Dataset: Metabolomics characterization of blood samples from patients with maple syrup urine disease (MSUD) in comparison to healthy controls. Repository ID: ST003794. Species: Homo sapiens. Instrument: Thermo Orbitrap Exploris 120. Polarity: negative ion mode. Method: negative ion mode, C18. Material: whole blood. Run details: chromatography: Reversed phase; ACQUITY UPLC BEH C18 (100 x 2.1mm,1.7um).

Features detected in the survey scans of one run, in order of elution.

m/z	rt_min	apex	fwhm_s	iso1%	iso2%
404.014	0.52	8.6e5	3	-	-
347.040	0.52	8.3e5	2	-	-
420.009	0.52	8.1e5	3	-	-
331.126	0.52	6.6e5	3	-	-
244.130	0.52	5.7e5	5	-	-
401.990	0.52	5.3e5	5	-	-
132.923	0.52	4.7e5	5	-	-
149.045	0.52	4.7e5	2	-	-
229.048	0.52	4.5e5	5	-	-
112.985	0.53	3.8e6	4	-	-
104.953	0.53	3.4e6	2	-	-
110.024	0.53	2.2e6	5	-	-
289.068	0.53	1.1e6	3	-	-
136.027	0.53	8.8e5	7	-	-
386.017	0.53	7.7e5	6	-	-
140.034	0.53	5.2e5	4	-	-
152.034	0.53	4.1e5	5	-	-
326.772	0.53	3.6e5	3	-	-
142.974	0.54	2.8e6	11	-	-
406.778	0.54	1.4e6	4	-	-
408.775	0.54	1.3e6	9	-	-
348.772	0.54	1.1e6	8	-	-
288.922	0.54	1.1e6	7	-	-
217.119	0.54	6.9e5	6	-	-
428.760	0.54	6.8e5	3	-	-
388.760	0.54	5.1e5	7	-	-
294.804	0.54	5.1e5	3	-	-
480.710	0.54	4.3e5	6	-	-
440.692	0.54	2.8e5	3	-	-
272.843	0.54	2.2e6	8	-	-
283.068	0.54	1.5e6	6	-	-
330.801	0.54	1.1e6	8	-	-
328.804	0.54	1.0e6	8	-	-
108.019	0.54	8.7e5	5	-	-
424.749	0.54	7.2e5	8	-	-
392.801	0.54	6.8e5	5	-	-
430.757	0.54	6.4e5	3	-	-
482.708	0.54	4.8e5	7	-	-
372.104	0.54	3.9e5	3	-	-
119.034	0.54	3.6e5	6	-	-
529.840	0.54	3.1e5	3	-	-
270.845	0.55	2.5e6	8	-	-
136.917	0.55	2.5e6	10	-	-
332.845	0.55	2.4e6	6	-	-
197.970	0.55	1.5e6	5	-	-
200.056	0.55	1.1e6	5	-	-
390.804	0.55	8.0e5	5	-	-
152.022	0.55	7.6e5	6	-	-
274.840	0.55	7.3e5	10	-	-
238.025	0.55	6.4e5	5	-	-
112.039	0.55	6.2e5	5	-	-
466.733	0.55	5.7e5	7	-	-
531.885	0.55	4.5e5	2	-	-
470.775	0.55	3.9e5	4	-	-
181.965	0.55	3.2e5	2	-	-
348.819	0.56	2.0e6	9	-	-
290.861	0.56	1.9e6	10	-	-
276.884	0.56	1.6e6	6	-	-
350.816	0.56	1.4e6	10	-	-
410.819	0.56	1.3e6	5	-	-
185.993	0.56	1.1e6	5	-	-
292.858	0.56	9.6e5	11	-	-
286.925	0.56	9.4e5	7	-	-
395.952	0.56	8.0e5	5	-	-
252.905	0.56	7.2e5	10	-	-
457.952	0.56	6.8e5	4	-	-
278.858	0.56	6.7e5	5	-	-
366.790	0.56	6.7e5	9	-	-
422.752	0.56	6.1e5	9	-	-
411.926	0.56	6.0e5	3	-	-
354.827	0.56	5.8e5	6	-	-
250.860	0.56	5.8e5	6	-	-
332.798	0.56	5.8e5	6	-	-
468.778	0.56	5.4e5	11	-	-
90.987	0.56	5.1e5	5	-	-
72.992	0.56	4.9e5	3	-	-
148.049	0.56	4.6e5	4	-	-
294.832	0.56	3.8e5	6	-	-
296.821	0.56	3.3e5	3	-	-
136.891	0.57	3.5e6	4	-	-
198.917	0.57	2.5e6	6	-	-
251.989	0.57	1.8e6	4	-	-
334.842	0.57	1.6e6	5	-	-
135.894	0.57	1.5e6	4	-	-
296.999	0.57	9.4e5	14	-	-
188.056	0.57	8.5e5	3	-	-
259.970	0.57	8.4e5	5	-	-
164.011	0.57	6.9e5	3	-	-
298.069	0.57	6.6e5	5	-	-
199.072	0.57	6.1e5	3	-	-
247.994	0.57	5.5e5	5	-	-
116.034	0.57	5.5e5	8	-	-
412.817	0.57	5.1e5	9	-	-
122.024	0.57	5.1e5	7	-	-
439.085	0.57	4.9e5	3	-	-
396.843	0.57	4.8e5	5	-	-
432.801	0.57	4.8e5	5	-	-
249.003	0.57	4.7e5	3	-	-
410.772	0.57	4.5e5	8	-	-
515.911	0.57	4.3e5	2	-	-
145.058	0.57	3.9e5	4	-	-
334.007	0.57	3.6e5	3	-	-
412.882	0.57	3.4e5	3	-	-
300.025	0.57	3.2e5	2	-	-
352.861	0.58	2.0e6	6	-	-
342.044	0.58	1.5e6	5	-	-
394.845	0.58	1.3e6	6	-	-
354.072	0.58	1.2e6	4	-	-
252.973	0.58	1.1e6	3	-	-
318.876	0.58	1.1e6	5	-	-
71.013	0.58	1.1e6	6	-	-
244.023	0.58	9.9e5	5	-	-
190.972	0.58	9.0e5	5	-	-
456.845	0.58	8.0e5	5	-	-
256.876	0.58	7.9e5	6	-	-
160.061	0.58	7.2e5	5	-	-
378.012	0.58	7.0e5	5	-	-
316.012	0.58	6.9e5	4	-	-
288.120	0.58	5.9e5	4	-	-
129.018	0.58	5.1e5	6	-	-
358.018	0.58	4.9e5	3	-	-
285.072	0.58	4.6e5	2	-	-
463.990	0.58	4.4e5	7	-	-
428.057	0.58	4.3e5	5	-	-
368.835	0.58	4.1e5	5	-	-
341.039	0.58	3.0e6	3	-	-
314.905	0.58	2.8e6	5	-	-
173.004	0.58	2.1e6	6	-	-
147.029	0.58	2.0e6	5	-	-
365.050	0.58	1.7e6	3	-	-
191.019	0.58	1.4e6	4	-	-
302.052	0.58	1.4e6	4	-	-
426.035	0.58	1.3e6	3	-	-
472.819	0.58	1.1e6	4	-	-
408.991	0.58	1.1e6	6	-	-
290.036	0.58	9.9e5	10	26	-
448.017	0.58	8.5e5	6	-	-
330.879	0.58	8.2e5	5	-	-
237.988	0.58	8.2e5	4	-	-
240.051	0.58	7.3e5	4	-	-
404.053	0.58	7.3e5	3	-	-
231.999	0.58	7.2e5	6	-	-
151.060	0.58	7.1e5	5	-	-
434.864	0.58	6.0e5	3	-	-
226.012	0.58	5.8e5	3	-	-
387.009	0.58	5.0e5	3	-	-
303.095	0.58	4.7e5	6	-	-
426.793	0.58	4.7e5	4	-	-
292.923	0.58	4.3e5	4	-	-
230.007	0.58	4.2e5	4	-	-
192.969	0.58	4.2e5	5	-	-
320.062	0.59	3.9e6	5	13	-
91.028	0.59	3.7e6	2	-	-
148.043	0.59	3.0e6	17	-	-
130.050	0.59	2.9e6	6	-	-
116.071	0.59	2.7e6	13	-	-
98.973	0.59	1.8e6	11	-	-
726.032	0.59	1.1e6	7	-	-
303.083	0.59	1.0e6	3	-	-
344.032	0.59	9.3e5	7	-	-
293.999	0.59	8.0e5	3	-	-
158.925	0.59	5.1e5	5	-	-
187.990	0.59	4.9e5	4	-	-
275.017	0.60	3.3e6	6	-	-
153.868	0.60	2.2e6	6	-	-
180.066	0.60	1.8e6	6	-	-
155.865	0.60	1.5e6	6	-	-
338.988	0.60	5.4e5	8	-	-
763.987	0.60	3.3e5	9	-	-
587.029	0.61	8.8e5	10	-	-
154.917	0.61	6.6e5	6	-	-
629.059	0.61	6.5e5	7	-	-
686.013	0.61	5.8e5	6	-	-
184.985	0.61	5.2e5	4	-	-
535.036	0.61	5.0e5	5	-	-
88.802	0.61	3.9e5	6	-	-
252.892	0.61	3.3e5	5	-	-
685.005	0.61	3.0e5	5	-	-
748.014	0.62	7.0e5	4	-	-
158.846	0.62	4.8e5	5	-	-
182.946	0.62	9.3e5	9	-	-
282.916	0.62	3.0e5	8	-	-
426.021	0.63	2.5e6	11	-	-
164.835	0.63	2.3e6	10	-	-
201.801	0.63	1.2e6	6	-	-
644.029	0.63	9.1e5	11	-	-
244.947	0.63	6.4e5	13	-	-
206.938	0.63	4.4e5	6	-	-
246.944	0.63	3.9e5	12	-	-
89.020	0.64	3.1e6	2	-	-
628.055	0.64	2.7e6	10	-	-
193.815	0.64	6.1e5	6	-	-
132.867	0.64	4.3e5	9	-	-
603.003	0.64	3.6e5	6	-	-
262.900	0.64	2.9e5	6	-	-
154.918	0.65	6.7e5	24	-	-
266.942	0.65	6.5e5	16	-	-
204.941	0.65	5.3e5	8	-	-
90.986	0.65	5.0e5	11	-	-
231.032	0.65	4.8e5	7	-	-
